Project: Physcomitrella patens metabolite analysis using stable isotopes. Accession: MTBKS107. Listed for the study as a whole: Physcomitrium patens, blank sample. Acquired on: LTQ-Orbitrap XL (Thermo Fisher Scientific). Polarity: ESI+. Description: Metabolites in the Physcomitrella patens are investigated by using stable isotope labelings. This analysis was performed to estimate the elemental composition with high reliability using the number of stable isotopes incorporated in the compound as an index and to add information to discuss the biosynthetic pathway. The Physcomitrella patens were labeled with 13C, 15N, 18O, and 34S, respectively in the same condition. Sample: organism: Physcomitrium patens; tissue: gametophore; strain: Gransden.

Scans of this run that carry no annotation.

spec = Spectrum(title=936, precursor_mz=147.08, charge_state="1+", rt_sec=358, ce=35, mass=[101.10,130.04], int=[15,999])

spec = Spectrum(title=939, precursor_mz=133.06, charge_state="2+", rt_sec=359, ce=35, mass=[81.03,87.09,99.88,112.03,113.06,114.19,118.12,122.04,123.07,124.17,126.10,143.02,144.14,145.03,149.20,206.16,235.15,236.20], int=[256,165,70,66,230,22,52,387,999,912,29,268,646,34,36,24,286,34])

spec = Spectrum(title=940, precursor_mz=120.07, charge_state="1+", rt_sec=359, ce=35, mass=[74.02,102.03], int=[935,999])

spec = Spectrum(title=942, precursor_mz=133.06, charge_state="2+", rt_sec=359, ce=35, mass=[81.08,87.06,88.14,100.08,112.04,113.08,116.02,118.09,122.12,123.10,124.14,125.08,126.16,143.02,144.01,145.15,235.21,236.41], int=[285,174,43,37,49,231,82,106,325,935,999,93,50,297,678,46,248,65])

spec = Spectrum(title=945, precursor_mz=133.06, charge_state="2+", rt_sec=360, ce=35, mass=[81.09,87.16,100.02,112.09,113.11,117.99,122.12,123.09,124.13,125.16,126.04,143.03,144.08,145.18,149.15,204.20,235.22,236.11], int=[297,163,47,43,145,69,442,999,872,29,44,294,758,63,34,22,309,38])

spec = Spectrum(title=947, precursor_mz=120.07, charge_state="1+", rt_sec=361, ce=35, mass=[74.01,102.03], int=[984,999])

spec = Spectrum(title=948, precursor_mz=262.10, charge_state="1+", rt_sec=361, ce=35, mass=[87.05,133.06,244.18,245.07], int=[56,999,11,27])

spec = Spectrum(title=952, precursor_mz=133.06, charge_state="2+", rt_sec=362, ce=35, mass=[81.11,86.05,87.01,100.14,112.11,113.03,115.99,118.06,122.08,123.08,124.08,125.14,126.03,142.99,144.07,145.17,235.17,236.14], int=[286,68,643,64,36,287,36,135,368,995,999,40,37,309,634,35,268,35])

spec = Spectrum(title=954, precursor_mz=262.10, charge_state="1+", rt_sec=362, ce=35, mass=[87.08,133.04,244.13,245.19], int=[57,999,10,22])

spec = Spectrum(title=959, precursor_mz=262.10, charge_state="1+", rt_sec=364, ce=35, mass=[87.08,133.04,244.19,245.19], int=[61,999,11,23])

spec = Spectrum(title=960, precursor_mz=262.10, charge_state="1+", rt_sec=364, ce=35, mass=[87.05,88.05,116.07,133.07,134.06,200.15,226.98,245.27,246.14], int=[67,44,11,999,804,12,12,22,47])

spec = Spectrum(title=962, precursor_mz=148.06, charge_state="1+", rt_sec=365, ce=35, mass=[84.05,85.13,102.04,103.17,130.04,131.05,132.10], int=[30,10,219,73,999,431,10])

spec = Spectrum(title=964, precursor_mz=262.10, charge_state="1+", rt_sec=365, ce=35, mass=[87.02,133.05,244.10,245.16], int=[60,999,11,35])

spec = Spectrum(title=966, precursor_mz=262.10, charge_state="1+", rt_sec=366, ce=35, mass=[87.06,88.07,133.08,134.05,245.09,246.18], int=[63,41,999,739,18,48])

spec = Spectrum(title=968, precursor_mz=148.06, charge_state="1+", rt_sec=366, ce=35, mass=[84.10,85.09,102.03,103.16,130.06,131.06,132.09], int=[29,13,206,66,999,410,12])

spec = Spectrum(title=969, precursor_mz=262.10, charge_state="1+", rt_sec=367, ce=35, mass=[87.07,133.08,244.06,245.16], int=[53,999,11,36])

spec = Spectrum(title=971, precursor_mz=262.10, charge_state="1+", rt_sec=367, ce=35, mass=[87.10,88.03,116.06,133.02,134.08,226.99,245.10,246.14], int=[78,49,11,999,900,12,19,62])

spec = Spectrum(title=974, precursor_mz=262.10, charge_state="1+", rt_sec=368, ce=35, mass=[87.04,88.08,133.04,134.14,245.07,246.18], int=[65,17,999,233,23,14])

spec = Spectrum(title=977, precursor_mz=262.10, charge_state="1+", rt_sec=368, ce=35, mass=[87.07,88.11,130.17,133.08,134.07,245.25,246.18], int=[70,37,11,999,779,25,55])

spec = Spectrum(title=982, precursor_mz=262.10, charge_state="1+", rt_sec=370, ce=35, mass=[87.07,132.99,244.16,245.19], int=[60,999,16,32])

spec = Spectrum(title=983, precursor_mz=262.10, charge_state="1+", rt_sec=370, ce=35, mass=[87.02,88.03,116.05,130.13,133.07,134.05,245.10,246.17], int=[74,39,11,26,999,750,27,59])

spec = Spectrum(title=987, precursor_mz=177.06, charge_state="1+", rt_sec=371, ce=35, mass=[61.02,62.04,132.01,134.06,135.00], int=[300,105,72,426,999])

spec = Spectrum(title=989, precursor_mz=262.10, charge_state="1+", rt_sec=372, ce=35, mass=[87.12,133.02,244.19,245.21], int=[57,999,17,37])

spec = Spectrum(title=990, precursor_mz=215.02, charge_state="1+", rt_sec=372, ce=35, mass=[98.96,154.98,171.99,197.08], int=[999,186,20,77])

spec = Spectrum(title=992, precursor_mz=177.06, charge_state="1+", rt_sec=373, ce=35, mass=[61.00,62.07,117.08,134.01,135.04], int=[317,17,10,999,145])

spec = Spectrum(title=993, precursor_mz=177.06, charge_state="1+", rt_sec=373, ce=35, mass=[60.99,62.03,132.02,134.06,135.02], int=[295,108,49,396,999])

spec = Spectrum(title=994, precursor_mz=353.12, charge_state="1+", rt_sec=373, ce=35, mass=[132.26,134.12,137.23,155.99,166.16,177.10,189.21,190.12,191.19,207.35,213.05,224.15,233.32,249.16,276.17,296.32,308.12,335.25], int=[16,66,12,21,15,999,105,145,133,20,14,12,21,27,28,23,32,121])

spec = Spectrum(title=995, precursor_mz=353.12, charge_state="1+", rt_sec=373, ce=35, mass=[134.06,135.07,177.04,178.04], int=[63,31,999,966])

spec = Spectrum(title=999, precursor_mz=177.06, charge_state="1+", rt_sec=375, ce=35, mass=[61.00,62.05,132.11,134.05,135.03], int=[290,103,58,384,999])

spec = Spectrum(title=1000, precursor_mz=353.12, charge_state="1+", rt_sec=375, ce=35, mass=[117.06,134.13,156.97,177.10,189.08,190.25,191.21,205.22,223.27,232.32,233.36,275.16,280.40,292.69,308.80,317.28,335.29], int=[25,102,64,973,212,760,999,115,57,205,70,52,38,207,80,324,105])

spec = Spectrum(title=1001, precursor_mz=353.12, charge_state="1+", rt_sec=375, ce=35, mass=[134.04,135.06,177.11,178.06], int=[69,34,999,879])

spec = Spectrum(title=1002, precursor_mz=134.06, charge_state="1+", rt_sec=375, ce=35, mass=[60.99,74.09,87.07,88.06,90.97,115.97,116.98], int=[741,13,24,102,603,115,999])

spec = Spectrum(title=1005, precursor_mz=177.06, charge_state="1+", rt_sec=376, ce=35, mass=[61.00,62.00,132.04,134.09,135.04], int=[291,113,79,408,999])

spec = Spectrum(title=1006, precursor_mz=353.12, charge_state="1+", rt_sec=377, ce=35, mass=[133.89,159.31,173.95,176.98,189.12,190.10,191.17,215.18,223.48,224.16,231.24,232.42,237.37,307.07,317.30,328.86,330.00,335.31], int=[38,23,18,999,327,516,522,24,49,40,12,234,68,41,14,69,35,139])

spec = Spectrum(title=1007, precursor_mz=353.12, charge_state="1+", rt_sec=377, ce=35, mass=[134.00,135.14,177.06,178.02], int=[71,35,999,983])

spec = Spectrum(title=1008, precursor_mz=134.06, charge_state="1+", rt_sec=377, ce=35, mass=[60.98,73.94,87.09,88.02,91.06,116.10,117.01,123.09], int=[825,12,24,113,651,154,999,10])

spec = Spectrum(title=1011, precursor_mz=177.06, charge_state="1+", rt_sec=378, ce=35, mass=[61.04,62.06,132.03,134.01,135.01], int=[270,94,128,360,999])

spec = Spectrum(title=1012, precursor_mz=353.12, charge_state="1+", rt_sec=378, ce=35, mass=[134.04,177.14,189.12,190.24,191.29,207.28,232.24,249.24,255.02,309.09,317.20,335.17], int=[32,999,22,45,27,18,11,17,15,10,33,30])

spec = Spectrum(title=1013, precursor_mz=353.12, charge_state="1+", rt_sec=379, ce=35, mass=[134.02,135.11,177.09,178.09], int=[65,31,999,908])

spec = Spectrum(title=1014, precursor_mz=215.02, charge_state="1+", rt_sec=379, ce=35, mass=[98.93,154.93,171.92], int=[999,182,27])

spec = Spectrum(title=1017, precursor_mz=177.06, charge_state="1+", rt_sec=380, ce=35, mass=[61.04,61.99,132.08,134.11,135.02], int=[278,104,256,419,999])

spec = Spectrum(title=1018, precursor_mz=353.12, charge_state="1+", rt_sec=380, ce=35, mass=[134.10,177.04,188.68,189.43,190.14,191.26,207.31,230.88,232.13,267.07,307.66,317.05,335.16], int=[50,999,18,11,12,76,14,11,18,21,10,21,51])

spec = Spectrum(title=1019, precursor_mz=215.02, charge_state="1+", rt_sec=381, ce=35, mass=[98.91,155.06,172.03], int=[999,176,28])

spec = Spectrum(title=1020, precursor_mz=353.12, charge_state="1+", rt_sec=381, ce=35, mass=[133.97,135.10,177.05,178.03,192.24,253.08,310.10,336.15,337.10], int=[62,38,934,999,29,15,13,13,11])

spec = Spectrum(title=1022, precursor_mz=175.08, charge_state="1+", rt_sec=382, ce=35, mass=[60.98,62.01,132.07,134.00,135.01], int=[307,18,67,999,150])

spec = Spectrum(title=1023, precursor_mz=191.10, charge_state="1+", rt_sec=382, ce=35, mass=[62.01,128.14,130.11,145.08,173.11,174.10], int=[255,21,13,12,999,372])

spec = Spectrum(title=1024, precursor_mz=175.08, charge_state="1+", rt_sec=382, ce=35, mass=[61.03,62.00,132.00,134.15,135.02,160.12], int=[287,114,505,465,999,14])

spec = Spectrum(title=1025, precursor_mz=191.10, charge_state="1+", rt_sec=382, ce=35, mass=[62.03,63.03,129.13,146.12,156.14,174.12,175.10], int=[169,86,12,26,19,999,346])

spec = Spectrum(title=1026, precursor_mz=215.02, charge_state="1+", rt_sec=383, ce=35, mass=[74.09,99.07,120.09,121.11,155.00,161.04,172.00,191.52,197.90,206.46], int=[11,999,32,16,160,11,27,18,14,13])

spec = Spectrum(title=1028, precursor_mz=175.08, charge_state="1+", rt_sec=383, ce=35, mass=[60.95,62.08,117.15,132.00,133.98,135.00,160.05], int=[284,13,10,105,999,131,11])

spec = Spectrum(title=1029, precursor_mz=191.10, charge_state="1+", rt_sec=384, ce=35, mass=[61.99,127.99,130.10,145.17,173.11,174.10], int=[285,20,11,14,999,361])

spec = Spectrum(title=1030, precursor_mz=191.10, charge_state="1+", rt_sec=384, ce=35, mass=[62.01,63.02,129.16,146.21,156.09,174.11,175.09], int=[179,86,19,29,12,999,359])

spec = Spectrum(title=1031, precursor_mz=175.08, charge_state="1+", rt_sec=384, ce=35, mass=[61.05,62.03,132.00,134.10,135.02,160.10], int=[300,104,672,403,999,16])

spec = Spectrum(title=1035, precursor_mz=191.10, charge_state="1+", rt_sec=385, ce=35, mass=[62.02,127.99,130.18,145.16,173.09,174.09], int=[272,25,11,17,999,398])

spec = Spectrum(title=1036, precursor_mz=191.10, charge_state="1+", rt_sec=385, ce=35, mass=[62.00,63.08,129.00,146.00,156.16,174.08,175.10], int=[197,96,17,45,16,999,387])

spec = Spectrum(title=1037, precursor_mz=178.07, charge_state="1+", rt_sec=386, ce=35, mass=[61.03,62.02,118.14,132.00,134.12,135.01,160.06,161.13], int=[287,96,13,738,434,999,15,12])

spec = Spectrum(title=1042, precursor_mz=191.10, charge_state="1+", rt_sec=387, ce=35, mass=[62.04,128.19,130.11,131.14,145.16,173.12,174.10], int=[274,23,16,17,29,999,368])

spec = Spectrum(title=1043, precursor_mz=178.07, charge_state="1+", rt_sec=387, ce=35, mass=[61.01,62.03,88.10,118.07,132.03,134.06,135.03,160.01,161.05], int=[291,110,11,10,641,439,999,19,12])

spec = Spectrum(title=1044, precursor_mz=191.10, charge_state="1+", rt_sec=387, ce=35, mass=[62.04,63.08,128.25,129.13,146.18,156.08,174.10,175.10], int=[189,83,18,19,86,23,999,401])

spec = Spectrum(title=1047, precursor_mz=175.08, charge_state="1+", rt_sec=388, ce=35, mass=[60.96,134.02,159.21,160.14], int=[263,999,16,14])

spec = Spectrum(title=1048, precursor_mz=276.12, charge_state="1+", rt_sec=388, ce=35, mass=[84.08,101.04,130.07,131.03,147.07,148.10,214.19,242.15,259.22,260.18], int=[15,14,350,271,999,989,10,15,12,54])

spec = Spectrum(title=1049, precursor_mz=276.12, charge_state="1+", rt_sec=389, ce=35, mass=[84.10,85.08,130.07,131.03,132.06,147.05,148.11,149.08,215.16,243.18,260.15,261.16], int=[14,17,172,271,182,542,999,545,12,14,20,34])

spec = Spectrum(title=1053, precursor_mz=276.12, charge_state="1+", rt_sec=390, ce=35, mass=[84.03,84.99,101.07,130.10,131.12,147.07,148.09,214.15,242.15,260.18], int=[25,11,11,300,279,974,999,11,16,35])

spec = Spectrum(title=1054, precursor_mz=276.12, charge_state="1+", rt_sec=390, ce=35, mass=[84.01,85.12,102.15,130.03,131.08,132.13,147.12,148.05,149.07,215.09,243.19,260.17,261.09], int=[14,18,12,202,328,178,661,999,659,13,20,15,57])

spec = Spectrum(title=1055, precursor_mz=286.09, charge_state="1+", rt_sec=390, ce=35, mass=[124.03], int=[999])

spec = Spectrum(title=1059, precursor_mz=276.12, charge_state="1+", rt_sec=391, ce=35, mass=[84.02,85.02,101.09,130.09,131.05,147.04,148.07,214.18,242.21,259.42,260.13], int=[16,14,13,313,264,997,999,12,12,19,38])

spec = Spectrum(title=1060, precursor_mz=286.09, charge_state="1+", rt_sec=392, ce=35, mass=[124.05], int=[999])

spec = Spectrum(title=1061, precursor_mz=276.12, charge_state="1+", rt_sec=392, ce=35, mass=[84.04,85.11,102.11,130.06,131.06,132.10,147.05,148.11,149.17,215.17,243.23,260.23,261.10], int=[13,19,15,207,277,173,617,999,614,12,14,13,61])

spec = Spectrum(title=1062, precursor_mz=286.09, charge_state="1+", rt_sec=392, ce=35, mass=[123.98,125.01], int=[999,284])

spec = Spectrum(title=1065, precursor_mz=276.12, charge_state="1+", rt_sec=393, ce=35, mass=[84.03,85.02,101.12,130.05,131.08,147.08,148.08,214.05,242.12,260.20], int=[18,12,14,289,272,999,976,10,18,42])

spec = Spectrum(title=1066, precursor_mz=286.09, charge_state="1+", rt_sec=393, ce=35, mass=[124.04], int=[999])

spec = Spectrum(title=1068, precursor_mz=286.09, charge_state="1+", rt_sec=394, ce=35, mass=[124.04,125.02], int=[999,220])

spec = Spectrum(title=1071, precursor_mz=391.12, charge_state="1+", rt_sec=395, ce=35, mass=[196.12], int=[999])

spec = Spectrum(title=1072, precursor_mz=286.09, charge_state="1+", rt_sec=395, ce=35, mass=[123.98], int=[999])
